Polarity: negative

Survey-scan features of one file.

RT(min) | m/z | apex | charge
4.37 | 753.222 | 3.5e2 | -
4.39 | 475.174 | 8.7e1 | -
4.40 | 385.188 | 1.1e2 | -
4.41 | 402.089 | 2.7e2 | 1
4.47 | 797.324 | 1.5e2 | 1
4.51 | 477.045 | 3.7e3 | -
4.51 | 446.040 | 1.3e3 | -
4.51 | 575.978 | 1.9e2 | 1
4.51 | 509.054 | 1.1e2 | -
4.52 | 478.061 | 1.1e3 | -
4.52 | 447.049 | 8.9e2 | -
4.52 | 479.059 | 7.7e2 | 1
4.52 | 1008.043 | 9.3e1 | -
4.52 | 955.142 | 6.7e1 | -
4.52 | 448.064 | 2.3e3 | -
4.52 | 449.075 | 5.6e2 | -
4.52 | 450.071 | 4.4e2 | 1
4.53 | 464.070 | 5.3e2 | 1
4.57 | 431.191 | 4.6e2 | 1
4.57 | 530.109 | 2.2e2 | -
4.57 | 510.052 | 9.0e1 | -
4.58 | 753.219 | 1.2e2 | 1
4.61 | 577.150 | 2.1e3 | 1
4.66 | 565.190 | 6.7e1 | -
4.69 | 329.142 | 7.3e1 | -
4.71 | 781.286 | 7.8e1 | -
4.79 | 594.092 | 4.6e2 | 1
4.79 | 341.120 | 3.2e2 | 1
4.80 | 463.142 | 1.8e2 | -
4.80 | 542.006 | 8.2e1 | -
4.81 | 562.061 | 2.4e2 | 1
4.81 | 389.123 | 9.9e1 | 1
4.88 | 483.990 | 2.4e2 | -
4.89 | 463.938 | 1.5e2 | 1
4.90 | 223.043 | 2.1e3 | -
4.90 | 732.058 | 1.9e3 | 1
4.90 | 164.042 | 7.7e2 | -
4.90 | 339.071 | 6.5e2 | 1
4.90 | 224.063 | 6.0e2 | -
4.90 | 438.987 | 4.6e2 | 1
4.90 | 703.107 | 4.2e2 | 1
4.90 | 735.067 | 3.0e2 | 1
4.90 | 179.069 | 3.0e2 | 1
4.90 | 701.124 | 2.3e2 | 1
4.90 | 436.966 | 1.7e2 | 1
4.90 | 741.067 | 1.6e2 | 1
4.90 | 455.997 | 1.2e2 | 1
4.90 | 717.088 | 1.2e2 | -
4.90 | 223.418 | 8.2e1 | -
4.90 | 421.995 | 8.0e1 | -
4.90 | 510.185 | 7.9e1 | -
4.90 | 396.971 | 7.2e1 | -
4.90 | 748.058 | 6.7e1 | 1
4.90 | 677.131 | 1.4e3 | 1
4.90 | 208.036 | 3.7e2 | -
4.90 | 731.054 | 3.1e2 | -
4.90 | 394.983 | 1.5e2 | -
4.90 | 165.051 | 1.2e2 | -
4.90 | 440.963 | 1.2e2 | -
4.90 | 728.064 | 1.1e2 | -
4.90 | 392.972 | 1.1e2 | -
4.90 | 401.125 | 1.1e2 | -
4.90 | 1073.153 | 1.0e2 | -
4.90 | 1072.143 | 7.5e1 | -
4.90 | 163.040 | 6.9e1 | -
4.91 | 427.100 | 3.7e2 | -
4.91 | 730.052 | 3.5e2 | -
4.91 | 149.022 | 1.5e2 | -
4.91 | 222.051 | 1.4e2 | -
4.91 | 517.134 | 1.2e2 | -
4.91 | 768.038 | 1.0e2 | 1
4.91 | 445.110 | 8.3e1 | -
4.91 | 561.125 | 8.0e1 | -
4.95 | 492.059 | 1.0e3 | 1
4.97 | 394.982 | 7.8e1 | -
4.97 | 533.169 | 7.6e1 | -
4.98 | 223.053 | 9.7e2 | -
4.98 | 133.012 | 4.5e2 | -
4.98 | 427.097 | 2.2e2 | -
4.98 | 115.001 | 2.2e2 | -
5.01 | 494.075 | 8.5e2 | 1
5.07 | 357.133 | 1.2e2 | -
5.10 | 417.146 | 1.1e2 | -
5.12 | 416.103 | 1.4e2 | -
5.17 | 450.088 | 2.2e2 | -
5.28 | 462.064 | 4.2e3 | -
5.28 | 464.082 | 1.5e3 | -
5.28 | 463.086 | 1.5e3 | -
5.28 | 478.084 | 1.1e3 | -
5.28 | 465.095 | 2.8e2 | -
5.28 | 466.092 | 1.3e2 | -
5.28 | 978.104 | 8.0e1 | -
5.29 | 561.008 | 2.4e2 | 1
5.35 | 821.328 | 1.2e2 | -
5.37 | 837.316 | 9.5e1 | 1
5.40 | 417.154 | 9.8e1 | -
5.40 | 500.153 | 1.0e2 | -
5.43 | 591.166 | 1.7e3 | 1
5.43 | 736.094 | 1.0e2 | -
5.43 | 691.089 | 9.7e1 | -
5.44 | 419.090 | 1.7e2 | 1
5.44 | 690.088 | 8.4e1 | -
5.45 | 593.178 | 1.4e2 | -
5.71 | 508.096 | 2.0e2 | 1
5.71 | 492.101 | 1.7e2 | 1
5.75 | 591.168 | 9.0e2 | 1
5.75 | 736.096 | 8.3e1 | -
5.77 | 807.305 | 8.5e1 | -
5.85 | 464.103 | 3.3e2 | 1
5.92 | 851.330 | 1.4e2 | 1
5.95 | 835.337 | 1.9e2 | 1
5.97 | 480.104 | 2.1e2 | -
5.97 | 556.064 | 1.8e2 | -
5.97 | 529.022 | 8.4e1 | -
5.97 | 1312.457 | 7.8e1 | -
5.98 | 1483.259 | 6.9e1 | -
5.98 | 613.971 | 6.7e1 | -
5.98 | 1010.149 | 6.6e1 | 1
5.99 | 478.096 | 3.2e3 | -
5.99 | 477.090 | 3.1e3 | -
5.99 | 575.025 | 4.2e2 | 1
5.99 | 476.759 | 3.7e2 | -
5.99 | 1006.135 | 3.7e2 | 1
5.99 | 953.222 | 3.1e2 | -
5.99 | 476.621 | 1.8e2 | -
5.99 | 975.213 | 1.5e2 | 1
5.99 | 977.192 | 1.4e2 | 1
5.99 | 955.228 | 1.2e2 | 1
5.99 | 1485.279 | 7.0e1 | -
6.00 | 479.114 | 3.9e2 | -
6.00 | 578.017 | 7.5e1 | -
6.00 | 1486.261 | 7.3e1 | 1
6.00 | 975.202 | 1.2e2 | 1
6.00 | 611.973 | 8.5e1 | -
6.00 | 547.034 | 8.2e1 | -
6.04 | 492.099 | 1.3e3 | 1
6.05 | 430.120 | 6.6e1 | -
6.18 | 591.171 | 1.8e2 | 1
6.20 | 551.175 | 9.8e1 | -
6.21 | 821.316 | 1.1e2 | 1
6.22 | 821.328 | 1.2e2 | -
6.29 | 519.318 | 8.2e1 | -
8.95 | 530.084 | 1.3e2 | -
9.21 | 530.087 | 7.0e1 | -
10.62 | 197.808 | 8.4e1 | -
10.87 | 160.843 | 6.8e1 | -
10.90 | 195.812 | 6.8e1 | -
10.91 | 170.833 | 7.1e1 | -
11.04 | 160.843 | 6.7e1 | -
11.35 | 170.831 | 7.1e1 | -
11.37 | 197.808 | 8.0e1 | -
11.46 | 170.834 | 7.9e1 | -
11.51 | 170.832 | 8.6e1 | -
11.59 | 197.808 | 8.9e1 | -
11.65 | 172.833 | 7.2e1 | -
12.00 | 170.833 | 9.1e1 | -
12.09 | 197.808 | 8.0e1 | -
12.14 | 170.831 | 9.1e1 | -
12.23 | 172.831 | 8.1e1 | -
12.55 | 172.833 | 9.0e1 | -
12.70 | 485.283 | 6.7e1 | -
12.71 | 197.808 | 6.7e1 | -
12.74 | 172.830 | 8.4e1 | -
12.79 | 172.834 | 9.2e1 | -
12.79 | 197.811 | 6.5e1 | -
13.06 | 170.833 | 1.3e2 | -
13.06 | 485.280 | 9.1e1 | -
13.22 | 263.165 | 1.3e2 | -
13.27 | 485.281 | 8.0e1 | -
13.38 | 485.280 | 7.4e1 | -
13.48 | 168.837 | 9.1e1 | -
13.51 | 170.833 | 1.2e2 | -
13.64 | 172.832 | 1.1e2 | -
13.79 | 172.831 | 1.2e2 | -
13.94 | 168.837 | 9.2e1 | -
13.97 | 172.833 | 1.0e2 | -
14.31 | 172.831 | 1.1e2 | -
14.32 | 888.685 | 6.8e1 | -
14.35 | 888.691 | 7.9e1 | -
14.42 | 170.833 | 1.3e2 | -
14.61 | 655.420 | 1.4e2 | 1
14.64 | 172.830 | 9.8e1 | -
14.76 | 902.680 | 6.9e1 | 1
14.95 | 172.831 | 1.1e2 | -
15.04 | 134.890 | 7.8e1 | -
15.05 | 170.833 | 1.2e2 | -
15.18 | 902.681 | 1.5e2 | -
15.22 | 395.257 | 1.3e2 | -
15.23 | 395.261 | 1.5e2 | 1
15.23 | 485.290 | 7.2e1 | -
15.37 | 479.372 | 9.4e1 | -
15.38 | 116.924 | 2.9e2 | -
15.42 | 915.677 | 7.7e1 | -
15.42 | 627.443 | 1.3e2 | -
15.45 | 915.686 | 8.4e1 | -
15.48 | 628.443 | 8.3e1 | -
15.51 | 627.437 | 1.5e2 | -
15.60 | 904.685 | 6.9e1 | -
15.63 | 916.684 | 8.0e1 | -
15.64 | 381.279 | 9.4e1 | 1
15.65 | 405.266 | 2.3e2 | -
15.66 | 627.448 | 7.1e1 | -
15.69 | 683.506 | 1.0e2 | -
15.73 | 669.525 | 7.5e1 | 1
15.77 | 492.108 | 1.3e2 | -
15.78 | 904.694 | 9.9e1 | -
15.81 | 494.106 | 1.3e2 | -
15.82 | 1026.548 | 7.5e1 | -
15.84 | 916.683 | 9.7e1 | -
15.85 | 409.273 | 8.5e1 | 1
15.85 | 904.682 | 8.4e1 | -
15.85 | 1014.547 | 6.5e1 | 1
15.86 | 409.277 | 9.6e1 | 1
15.86 | 465.335 | 7.5e1 | -
15.86 | 1012.553 | 7.3e1 | -
15.87 | 572.432 | 9.7e1 | -
15.87 | 685.505 | 7.6e1 | -
15.88 | 1027.554 | 7.1e1 | -
15.90 | 873.670 | 9.8e1 | -
15.91 | 263.166 | 8.8e1 | -
15.93 | 683.524 | 2.5e2 | -
15.93 | 160.839 | 9.6e1 | -
15.93 | 1012.560 | 8.0e1 | -
15.93 | 451.326 | 6.8e1 | -
15.95 | 453.335 | 1.0e2 | 1
15.96 | 467.315 | 4.8e2 | 1
15.96 | 465.339 | 8.0e1 | -
15.98 | 889.695 | 2.2e2 | -
15.98 | 1027.543 | 6.9e1 | -
15.99 | 655.507 | 2.3e2 | -
15.99 | 916.693 | 1.2e2 | -
16.01 | 904.688 | 1.2e2 | -
16.02 | 1013.559 | 7.5e1 | -
16.02 | 199.807 | 7.3e1 | -
16.02 | 468.323 | 7.8e1 | -
16.03 | 1026.541 | 9.3e1 | -
16.03 | 409.277 | 8.1e1 | 1
16.05 | 656.513 | 1.3e2 | -
16.05 | 845.612 | 7.7e1 | -
16.05 | 219.845 | 7.5e1 | -
16.06 | 1014.559 | 6.6e1 | -
16.09 | 917.683 | 7.9e1 | -
16.09 | 669.506 | 6.7e1 | 1
16.10 | 199.807 | 8.2e1 | -
16.12 | 1026.554 | 1.0e2 | 1
16.13 | 1013.551 | 6.7e1 | -
16.15 | 219.847 | 7.4e1 | -
16.17 | 684.507 | 6.7e2 | 1
16.17 | 134.893 | 1.4e2 | -
16.18 | 808.371 | 1.4e2 | 1
16.19 | 481.332 | 1.7e2 | -
16.19 | 669.514 | 6.8e1 | -
16.21 | 1014.568 | 7.2e1 | -
16.22 | 683.502 | 1.4e3 | -
16.22 | 809.380 | 8.5e1 | -
16.24 | 627.438 | 1.0e2 | 1
16.24 | 904.685 | 1.1e2 | 1
16.24 | 1028.555 | 8.9e1 | -
16.25 | 574.441 | 2.0e2 | -
16.26 | 467.317 | 8.1e1 | -
16.28 | 572.424 | 2.2e3 | 1
16.32 | 453.334 | 6.8e1 | -
16.33 | 495.340 | 1.2e2 | 1
16.34 | 845.614 | 9.6e1 | -
16.34 | 465.331 | 8.6e1 | -
16.34 | 885.659 | 8.1e1 | -
16.34 | 890.697 | 7.4e1 | -
16.34 | 669.501 | 6.9e1 | -
16.34 | 697.509 | 6.5e1 | -
16.38 | 669.514 | 8.4e1 | -
16.39 | 929.686 | 1.8e2 | -
16.40 | 1026.555 | 1.0e2 | 1
16.42 | 900.665 | 7.1e1 | -
16.43 | 423.324 | 1.6e2 | 1
16.43 | 451.331 | 1.4e2 | -
16.43 | 497.324 | 6.8e1 | -
16.44 | 495.309 | 7.2e2 | 1
16.44 | 872.657 | 6.8e1 | -
16.45 | 162.839 | 1.6e2 | -
16.45 | 711.502 | 1.4e2 | -
16.45 | 219.845 | 8.7e1 | -
16.45 | 614.469 | 7.4e1 | -
16.46 | 197.807 | 1.8e2 | -
16.46 | 195.810 | 1.7e2 | -
16.46 | 263.165 | 9.5e1 | -
16.48 | 886.674 | 7.1e1 | -
16.50 | 613.459 | 1.6e2 | 1
16.50 | 711.495 | 1.3e2 | 1
16.51 | 160.841 | 1.8e2 | -
16.51 | 199.805 | 1.1e2 | -
16.51 | 509.347 | 9.3e1 | 1
16.51 | 134.863 | 6.6e1 | -
16.52 | 523.343 | 2.1e2 | 1
16.52 | 931.701 | 1.1e2 | -
16.55 | 900.680 | 9.8e1 | -
16.55 | 875.671 | 7.5e1 | -
16.55 | 890.689 | 7.0e1 | -
16.56 | 655.501 | 8.2e1 | -
16.56 | 481.331 | 7.5e1 | -
16.56 | 933.689 | 7.0e1 | 1
16.57 | 451.315 | 1.5e3 | -
16.57 | 779.626 | 8.0e1 | -
16.57 | 452.324 | 5.9e2 | 1
16.58 | 685.498 | 9.5e1 | -
16.59 | 845.617 | 6.9e1 | -
16.60 | 467.342 | 2.4e2 | -
16.61 | 699.508 | 6.8e1 | -
16.63 | 874.677 | 1.8e2 | -
16.63 | 905.681 | 6.7e1 | -
16.68 | 1021.708 | 8.4e1 | -
16.68 | 845.609 | 7.4e1 | -
16.68 | 655.501 | 7.3e1 | -
16.68 | 875.680 | 7.1e1 | -
16.69 | 685.508 | 1.1e2 | -
16.69 | 779.622 | 8.0e1 | -
16.71 | 263.166 | 8.4e1 | -
16.73 | 509.326 | 9.7e1 | 1
16.74 | 890.695 | 8.5e1 | -
16.74 | 905.695 | 6.5e1 | -
16.75 | 1007.713 | 9.0e1 | 1
16.75 | 923.658 | 7.1e1 | -
16.76 | 713.505 | 1.2e2 | -
16.77 | 913.644 | 1.5e2 | -
16.77 | 1005.702 | 9.6e1 | -
16.78 | 671.507 | 1.4e2 | -
16.78 | 700.511 | 6.6e1 | -
16.79 | 698.513 | 1.3e2 | -
16.79 | 890.681 | 7.4e1 | -
16.79 | 875.670 | 8.1e1 | -
16.81 | 405.263 | 1.3e2 | -
16.82 | 134.862 | 7.4e1 | -
16.83 | 713.496 | 1.0e2 | -
16.83 | 859.630 | 7.8e1 | 1
16.83 | 921.638 | 7.2e1 | -
16.84 | 885.671 | 1.7e2 | -
16.84 | 655.504 | 7.6e1 | -
16.84 | 1006.703 | 7.3e1 | -
16.85 | 670.512 | 1.2e2 | -
16.85 | 919.683 | 8.4e1 | -
16.85 | 994.734 | 8.3e1 | 1
16.85 | 815.600 | 8.1e1 | -
16.85 | 727.509 | 6.9e1 | -
16.86 | 929.695 | 5.8e2 | 1
16.86 | 926.672 | 1.1e2 | -
16.86 | 831.607 | 9.9e1 | -
16.86 | 1007.730 | 9.0e1 | 1
16.86 | 845.606 | 8.5e1 | 1
16.86 | 933.681 | 7.4e1 | -
16.86 | 1006.688 | 6.9e1 | -
16.86 | 1022.736 | 6.7e1 | 1
16.87 | 405.269 | 1.2e2 | -
16.87 | 685.512 | 1.1e2 | 1
16.88 | 918.687 | 1.4e2 | -
16.88 | 829.620 | 6.6e1 | -
16.89 | 923.653 | 7.4e1 | 1
16.89 | 829.603 | 7.0e1 | -
16.90 | 437.338 | 1.0e3 | 1
16.90 | 914.684 | 7.7e1 | -
16.90 | 925.668 | 1.5e2 | -
16.93 | 577.446 | 1.2e2 | 1
16.95 | 860.598 | 6.9e1 | -
16.95 | 671.508 | 8.3e1 | 1
16.97 | 859.608 | 1.3e2 | -
16.97 | 466.337 | 7.5e1 | -
16.98 | 791.502 | 9.8e1 | -
16.99 | 571.379 | 6.9e1 | -
17.02 | 495.342 | 3.8e2 | 1
17.02 | 947.671 | 6.9e1 | -
17.03 | 926.662 | 8.3e1 | -
17.03 | 927.679 | 8.1e1 | -
17.03 | 134.864 | 7.4e1 | -
17.04 | 685.506 | 1.1e2 | -
17.05 | 465.324 | 3.0e3 | -
17.05 | 466.334 | 1.2e3 | -
17.05 | 697.511 | 4.8e2 | 1
17.05 | 931.692 | 2.0e2 | -
17.05 | 886.674 | 1.5e2 | -
17.05 | 1021.726 | 1.0e2 | 1
17.05 | 890.680 | 9.5e1 | -
17.05 | 945.671 | 8.2e1 | -
17.05 | 1035.721 | 7.9e1 | 1
17.05 | 923.650 | 7.8e1 | -
17.05 | 935.663 | 7.1e1 | 1
17.05 | 468.341 | 7.0e1 | -
17.05 | 753.590 | 6.8e1 | -
17.06 | 699.499 | 5.1e2 | 1
17.06 | 452.402 | 1.4e2 | -
17.06 | 913.668 | 1.1e2 | -
17.06 | 845.608 | 9.5e1 | -
17.06 | 919.683 | 8.7e1 | -
17.06 | 199.807 | 8.4e1 | -
17.06 | 875.656 | 8.0e1 | 1
17.06 | 627.464 | 7.8e1 | -
17.06 | 897.658 | 6.9e1 | -
17.06 | 162.837 | 9.2e1 | -
17.07 | 479.314 | 8.9e2 | 1
17.07 | 115.916 | 4.3e2 | -
17.07 | 160.842 | 1.2e2 | -
17.08 | 437.343 | 6.7e1 | -
17.08 | 1008.726 | 6.6e1 | -
